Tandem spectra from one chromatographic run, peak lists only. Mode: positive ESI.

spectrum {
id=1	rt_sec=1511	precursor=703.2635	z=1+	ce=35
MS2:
  m/z 363.168 I 100
  m/z 532.904 I 30
  m/z 522.009 I 24
  m/z 610.871 I 24
  m/z 679.995 I 22
  m/z 305.089 I 18
  m/z 648.690 I 18
  m/z 453.309 I 18
  m/z 536.171 I 17
  m/z 513.006 I 17
  m/z 612.480 I 17
  m/z 516.996 I 15
  m/z 339.213 I 15
  m/z 476.347 I 14
  m/z 364.990 I 10
}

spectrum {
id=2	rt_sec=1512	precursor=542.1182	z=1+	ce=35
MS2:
  m/z 338.041 I 100
  m/z 413.080 I 91
  m/z 339.156 I 12
  m/z 524.207 I 11
  m/z 414.120 I 10
  m/z 310.052 I 9
  m/z 233.077 I 5
  m/z 321.046 I 4
}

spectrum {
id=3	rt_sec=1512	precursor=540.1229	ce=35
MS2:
  m/z 336.113 I 100
  m/z 411.076 I 76
  m/z 522.193 I 10
  m/z 308.131 I 10
  m/z 319.112 I 5
  m/z 231.084 I 3
}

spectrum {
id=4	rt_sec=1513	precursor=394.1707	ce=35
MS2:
  m/z 364.130 I 100
  m/z 196.918 I 8
  m/z 358.868 I 6
  m/z 347.994 I 3
}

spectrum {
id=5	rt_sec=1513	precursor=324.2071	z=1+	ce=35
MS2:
  m/z 268.135 I 100
  m/z 212.055 I 4
}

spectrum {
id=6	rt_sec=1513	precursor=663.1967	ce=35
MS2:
  m/z 645.172 I 100
  m/z 500.426 I 66
  m/z 617.149 I 62
  m/z 360.271 I 55
  m/z 335.310 I 55
  m/z 398.771 I 54
  m/z 533.161 I 51
  m/z 245.061 I 50
  m/z 483.448 I 47
  m/z 394.689 I 47
  m/z 345.165 I 47
  m/z 520.432 I 47
  m/z 527.263 I 47
  m/z 448.710 I 39
  m/z 324.254 I 39
  m/z 530.995 I 32
  m/z 547.351 I 31
}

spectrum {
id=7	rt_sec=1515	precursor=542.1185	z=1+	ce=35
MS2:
  m/z 338.079 I 100
  m/z 413.097 I 96
  m/z 339.151 I 13
  m/z 414.209 I 12
  m/z 524.230 I 11
  m/z 310.106 I 9
  m/z 233.057 I 5
  m/z 321.141 I 4
  m/z 525.308 I 3
}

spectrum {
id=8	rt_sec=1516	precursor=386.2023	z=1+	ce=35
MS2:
  m/z 368.174 I 100
  m/z 296.236 I 78
  m/z 342.217 I 67
  m/z 350.182 I 45
  m/z 369.057 I 23
  m/z 300.305 I 21
  m/z 187.939 I 21
  m/z 262.224 I 21
  m/z 258.874 I 18
  m/z 311.126 I 18
  m/z 376.976 I 16
  m/z 206.235 I 11
  m/z 224.176 I 10
  m/z 294.176 I 10
  m/z 252.968 I 10
  m/z 322.066 I 9
  m/z 372.809 I 9
  m/z 272.914 I 9
  m/z 305.167 I 9
  m/z 320.340 I 8
  m/z 212.023 I 8
  m/z 267.992 I 8
  m/z 219.133 I 7
  m/z 138.042 I 7
  m/z 377.682 I 6
  m/z 326.174 I 6
  m/z 351.141 I 6
  m/z 357.222 I 6
}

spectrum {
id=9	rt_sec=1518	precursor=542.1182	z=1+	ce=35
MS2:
  m/z 338.033 I 100
  m/z 413.045 I 74
  m/z 310.057 I 11
  m/z 524.224 I 11
  m/z 233.018 I 5
  m/z 321.079 I 4
}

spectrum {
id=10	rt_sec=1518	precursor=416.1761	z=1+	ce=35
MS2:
  m/z 338.889 I 100
  m/z 320.978 I 37
  m/z 151.979 I 14
  m/z 320.280 I 9
  m/z 166.059 I 8
  m/z 222.979 I 5
}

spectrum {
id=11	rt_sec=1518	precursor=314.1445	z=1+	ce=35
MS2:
  m/z 296.958 I 100
  m/z 296.290 I 30
  m/z 134.861 I 25
}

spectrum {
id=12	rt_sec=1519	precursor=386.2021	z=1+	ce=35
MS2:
  m/z 368.190 I 100
  m/z 296.189 I 81
  m/z 223.994 I 74
  m/z 188.205 I 49
  m/z 350.237 I 40
  m/z 342.405 I 31
  m/z 206.133 I 17
  m/z 294.878 I 16
  m/z 377.391 I 15
  m/z 258.787 I 12
  m/z 340.248 I 12
  m/z 230.056 I 9
  m/z 329.342 I 9
  m/z 178.878 I 9
  m/z 257.049 I 9
  m/z 300.170 I 8
  m/z 322.344 I 8
  m/z 278.087 I 7
  m/z 350.968 I 7
  m/z 371.222 I 7
  m/z 263.031 I 7
  m/z 320.334 I 7
  m/z 357.231 I 7
  m/z 373.235 I 6
  m/z 247.266 I 6
  m/z 160.115 I 5
  m/z 369.006 I 5
  m/z 311.155 I 5
}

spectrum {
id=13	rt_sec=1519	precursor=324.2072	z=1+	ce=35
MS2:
  m/z 268.123 I 100
  m/z 212.126 I 3
}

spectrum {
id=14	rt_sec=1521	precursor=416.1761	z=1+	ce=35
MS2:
  m/z 338.855 I 100
  m/z 321.027 I 39
  m/z 398.695 I 15
  m/z 152.013 I 10
  m/z 320.312 I 5
  m/z 166.035 I 4
  m/z 397.420 I 3
  m/z 162.867 I 3
  m/z 302.874 I 3
}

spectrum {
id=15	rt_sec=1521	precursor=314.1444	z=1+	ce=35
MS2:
  m/z 296.911 I 100
  m/z 296.051 I 21
  m/z 134.905 I 18
  m/z 152.074 I 6
}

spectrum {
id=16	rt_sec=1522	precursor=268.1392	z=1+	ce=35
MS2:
  m/z 250.966 I 100
  m/z 233.064 I 57
  m/z 88.906 I 27
  m/z 212.215 I 25
  m/z 136.001 I 18
  m/z 196.877 I 17
  m/z 240.185 I 5
  m/z 196.070 I 5
  m/z 227.000 I 4
  m/z 258.896 I 4
  m/z 151.032 I 4
  m/z 152.095 I 4
  m/z 255.961 I 3
}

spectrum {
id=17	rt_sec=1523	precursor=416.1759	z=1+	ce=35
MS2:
  m/z 338.892 I 100
  m/z 320.961 I 42
  m/z 398.709 I 17
  m/z 320.337 I 5
  m/z 151.924 I 5
  m/z 166.091 I 5
  m/z 302.946 I 4
}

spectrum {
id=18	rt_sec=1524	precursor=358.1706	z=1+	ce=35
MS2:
  m/z 294.934 I 100
  m/z 150.954 I 59
  m/z 341.099 I 29
  m/z 258.780 I 24
  m/z 208.915 I 14
  m/z 313.028 I 8
  m/z 162.835 I 4
  m/z 313.684 I 4
  m/z 269.985 I 4
  m/z 129.159 I 4
  m/z 350.015 I 3
}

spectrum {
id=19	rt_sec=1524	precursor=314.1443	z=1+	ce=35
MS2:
  m/z 296.830 I 100
  m/z 296.098 I 25
  m/z 135.063 I 14
  m/z 152.052 I 13
}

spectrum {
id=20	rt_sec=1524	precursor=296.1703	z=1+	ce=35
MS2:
  m/z 278.133 I 100
  m/z 279.161 I 22
  m/z 121.984 I 14
  m/z 121.038 I 12
  m/z 221.167 I 10
  m/z 251.140 I 9
  m/z 255.018 I 7
  m/z 134.099 I 7
  m/z 241.948 I 6
  m/z 250.125 I 5
  m/z 238.124 I 4
  m/z 139.179 I 4
  m/z 211.132 I 4
  m/z 140.136 I 3
  m/z 249.079 I 3
  m/z 286.801 I 3
  m/z 235.001 I 3
}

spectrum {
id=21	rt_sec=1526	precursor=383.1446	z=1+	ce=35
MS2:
  m/z 365.164 I 100
  m/z 263.125 I 64
  m/z 347.146 I 14
  m/z 221.068 I 11
  m/z 203.024 I 10
  m/z 245.126 I 9
  m/z 348.210 I 5
  m/z 217.161 I 5
  m/z 329.242 I 4
  m/z 227.100 I 4
  m/z 145.012 I 3
}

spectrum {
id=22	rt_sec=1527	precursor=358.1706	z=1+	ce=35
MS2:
  m/z 150.963 I 100
  m/z 294.959 I 84
  m/z 340.876 I 64
  m/z 340.253 I 39
  m/z 258.791 I 21
  m/z 208.781 I 18
  m/z 313.096 I 9
  m/z 196.131 I 5
  m/z 128.999 I 4
  m/z 228.042 I 3
}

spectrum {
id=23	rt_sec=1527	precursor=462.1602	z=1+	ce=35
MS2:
  m/z 444.196 I 100
  m/z 166.028 I 11
  m/z 453.226 I 7
}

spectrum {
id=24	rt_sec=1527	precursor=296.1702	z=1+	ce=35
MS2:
  m/z 278.135 I 100
  m/z 251.060 I 20
  m/z 134.025 I 14
  m/z 279.174 I 13
  m/z 242.022 I 11
  m/z 121.958 I 9
  m/z 238.173 I 7
  m/z 139.035 I 7
  m/z 121.081 I 7
  m/z 140.083 I 7
  m/z 280.866 I 7
  m/z 237.288 I 6
  m/z 260.221 I 6
  m/z 127.160 I 5
  m/z 250.175 I 4
  m/z 234.041 I 4
  m/z 255.012 I 4
  m/z 188.072 I 4
  m/z 252.050 I 4
  m/z 221.101 I 4
  m/z 220.064 I 4
  m/z 287.956 I 4
  m/z 194.950 I 3
}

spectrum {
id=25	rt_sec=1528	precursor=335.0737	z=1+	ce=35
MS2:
  m/z 172.076 I 100
  m/z 317.155 I 94
  m/z 173.070 I 91
  m/z 289.147 I 67
  m/z 316.163 I 27
  m/z 201.016 I 19
  m/z 246.818 I 11
  m/z 245.918 I 11
  m/z 154.082 I 10
  m/z 290.754 I 10
  m/z 210.165 I 10
  m/z 325.267 I 9
  m/z 275.152 I 9
  m/z 214.924 I 8
  m/z 261.248 I 7
  m/z 304.950 I 7
  m/z 320.175 I 6
  m/z 134.979 I 5
  m/z 178.900 I 5
  m/z 233.911 I 5
  m/z 136.917 I 5
  m/z 268.215 I 5
  m/z 317.780 I 4
  m/z 292.207 I 4
  m/z 205.006 I 4
  m/z 228.902 I 4
  m/z 242.977 I 4
  m/z 182.014 I 4
}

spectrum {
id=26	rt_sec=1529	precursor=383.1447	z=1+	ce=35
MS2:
  m/z 365.168 I 100
  m/z 263.090 I 68
  m/z 347.222 I 14
  m/z 221.120 I 11
  m/z 203.145 I 9
  m/z 245.094 I 8
  m/z 217.018 I 7
  m/z 227.201 I 5
  m/z 348.147 I 4
  m/z 329.198 I 4
  m/z 144.919 I 3
}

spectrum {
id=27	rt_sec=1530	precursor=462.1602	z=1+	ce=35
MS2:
  m/z 444.182 I 100
  m/z 166.069 I 7
  m/z 445.101 I 3
}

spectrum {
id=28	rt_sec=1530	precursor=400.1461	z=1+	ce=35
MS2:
  m/z 136.006 I 100
  m/z 268.156 I 85
}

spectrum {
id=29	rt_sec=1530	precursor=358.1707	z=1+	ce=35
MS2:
  m/z 151.016 I 100
  m/z 312.978 I 16
  m/z 295.009 I 8
  m/z 341.220 I 4
}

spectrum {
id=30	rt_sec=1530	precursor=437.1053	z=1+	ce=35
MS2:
  m/z 391.030 I 100
  m/z 392.228 I 32
  m/z 261.109 I 31
  m/z 310.134 I 31
  m/z 181.040 I 12
  m/z 419.311 I 11
  m/z 393.245 I 10
  m/z 288.084 I 7
  m/z 315.273 I 7
  m/z 307.189 I 6
  m/z 270.160 I 6
  m/z 418.169 I 6
  m/z 405.117 I 5
  m/z 428.492 I 5
  m/z 275.183 I 4
  m/z 311.379 I 4
  m/z 149.963 I 3
  m/z 235.037 I 3
  m/z 319.210 I 3
}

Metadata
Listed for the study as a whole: Petroselinum crispum, blank sample
Instrument: LTQ-FT (Thermo Fisher Scientific)
Run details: organism: Petroselinum crispum; tissue: shoot; treatment: cultivation shelf grown, 34S labeled
Study: LC-MS analysis of parsley
